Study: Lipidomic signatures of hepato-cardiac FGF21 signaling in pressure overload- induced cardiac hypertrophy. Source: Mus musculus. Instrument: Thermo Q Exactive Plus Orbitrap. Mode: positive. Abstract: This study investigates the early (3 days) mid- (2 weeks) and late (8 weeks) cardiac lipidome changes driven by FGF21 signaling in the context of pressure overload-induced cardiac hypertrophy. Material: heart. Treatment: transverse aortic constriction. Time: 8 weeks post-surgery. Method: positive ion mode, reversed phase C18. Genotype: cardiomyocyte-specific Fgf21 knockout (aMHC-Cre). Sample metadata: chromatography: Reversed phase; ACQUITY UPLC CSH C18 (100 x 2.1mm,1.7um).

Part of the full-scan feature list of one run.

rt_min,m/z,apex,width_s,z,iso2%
8.14,706.576,6.0e5,8,-,-
8.14,702.623,5.5e5,21,-,-
8.14,251.139,4.9e5,19,-,-
8.18,814.536,7.8e5,25,-,-
8.18,820.621,6.7e5,8,-,-
8.18,795.609,4.8e5,12,-,-
8.21,982.702,3.6e5,10,-,-
8.24,778.577,6.9e5,10,1,-
8.27,354.279,5.6e5,8,-,-
8.27,919.654,5.4e5,8,-,-
8.34,868.654,5.8e5,12,-,-
8.41,285.335,5.6e5,73,-,-
8.41,243.186,5.5e5,46,-,-
8.44,862.633,8.7e5,15,-,-
8.44,738.545,7.4e5,8,-,-
8.44,253.210,4.6e5,19,-,-
8.44,617.468,4.4e5,10,-,-
8.44,212.148,4.3e5,33,-,-
8.47,850.625,7.0e5,9,-,-
8.47,858.600,6.7e5,8,-,-
8.47,279.170,5.1e5,23,-,-
8.47,251.139,4.5e5,19,-,-
8.50,244.202,5.1e5,19,-,-
8.50,276.171,4.9e5,21,-,-
8.50,271.165,4.8e5,56,-,-
8.50,291.254,4.6e5,23,-,-
8.54,764.561,6.6e5,7,-,-
8.54,183.121,5.3e5,53,-,-
8.54,162.091,5.2e5,62,-,-
8.54,154.142,4.9e5,47,-,-
8.54,157.170,4.8e5,17,-,-
8.54,320.244,4.5e5,38,-,-
8.54,197.202,4.4e5,19,-,-
8.54,340.394,4.2e5,38,-,-
8.54,262.200,3.8e5,13,-,-
8.54,152.071,3.8e5,37,-,-
8.56,745.624,7.1e5,9,-,-
8.56,193.145,5.7e5,32,-,-
8.56,162.113,5.5e5,46,-,-
8.56,187.123,5.5e5,78,-,-
8.56,321.276,5.0e5,51,-,-
8.56,185.201,4.5e5,19,-,-
8.56,237.124,4.3e5,25,-,-
8.59,173.108,5.4e5,23,-,-
8.59,279.237,4.8e5,25,-,-
8.63,170.137,4.5e5,23,-,-
8.63,180.113,4.3e5,42,-,-
8.66,249.179,5.4e5,17,-,-
8.66,185.077,5.3e5,8,-,-
8.75,824.559,6.1e5,12,-,-
8.75,617.468,4.3e5,12,-,-
8.79,859.612,8.2e5,9,-,-
8.82,752.561,7.8e5,13,-,-
8.82,920.654,7.6e5,7,-,-
8.82,228.150,4.1e5,15,-,-
8.85,340.394,4.7e5,11,-,-
8.88,341.305,7.4e5,7,-,-
8.88,253.239,5.4e5,50,-,-
8.91,275.212,5.6e5,55,-,-
8.91,241.166,4.9e5,13,-,-
8.91,275.187,4.8e5,19,-,-
8.91,281.222,4.4e5,36,-,-
8.98,638.610,6.7e5,80,-,-
9.01,162.112,5.3e5,10,-,-
9.01,197.202,4.2e5,17,-,-
9.04,285.181,4.8e5,17,-,-
9.04,304.238,4.7e5,9,-,-
9.04,262.155,4.3e5,12,-,-
9.11,304.300,5.3e5,176,-,-
9.11,285.237,5.0e5,47,-,-
9.11,256.191,4.9e5,21,-,-
9.11,617.468,4.6e5,11,-,-
9.11,268.238,4.6e5,9,-,-
9.11,163.087,4.5e5,15,-,-
9.11,283.202,4.2e5,13,-,-
9.13,796.623,6.4e5,7,-,-
9.13,162.112,6.0e5,26,-,-
9.16,290.186,5.1e5,21,-,-
9.20,825.621,6.0e5,11,-,-
9.20,152.144,6.0e5,122,-,-
9.23,238.107,5.9e5,21,-,-
9.23,291.254,5.8e5,23,-,-
9.23,293.197,5.0e5,45,-,-
9.26,321.254,5.3e5,54,-,-
9.26,161.116,5.1e5,32,-,-
9.32,526.294,8.1e5,8,-,-
9.32,1098.977,5.8e5,9,-,-
9.39,269.197,6.6e5,341,-,-
9.39,245.194,5.4e5,26,-,-
9.42,782.570,7.7e5,11,-,-
9.42,983.877,7.1e5,41,1,-
9.42,800.725,6.2e5,17,-,-
9.42,162.112,5.8e5,24,-,-
9.42,322.213,5.4e5,58,-,-
9.42,319.249,5.0e5,63,-,-
9.42,307.249,4.9e5,13,-,-
9.45,283.202,4.9e5,32,-,-
9.48,921.671,7.6e5,9,-,-
9.48,253.222,6.4e5,306,-,-
9.48,208.170,5.3e5,66,-,-
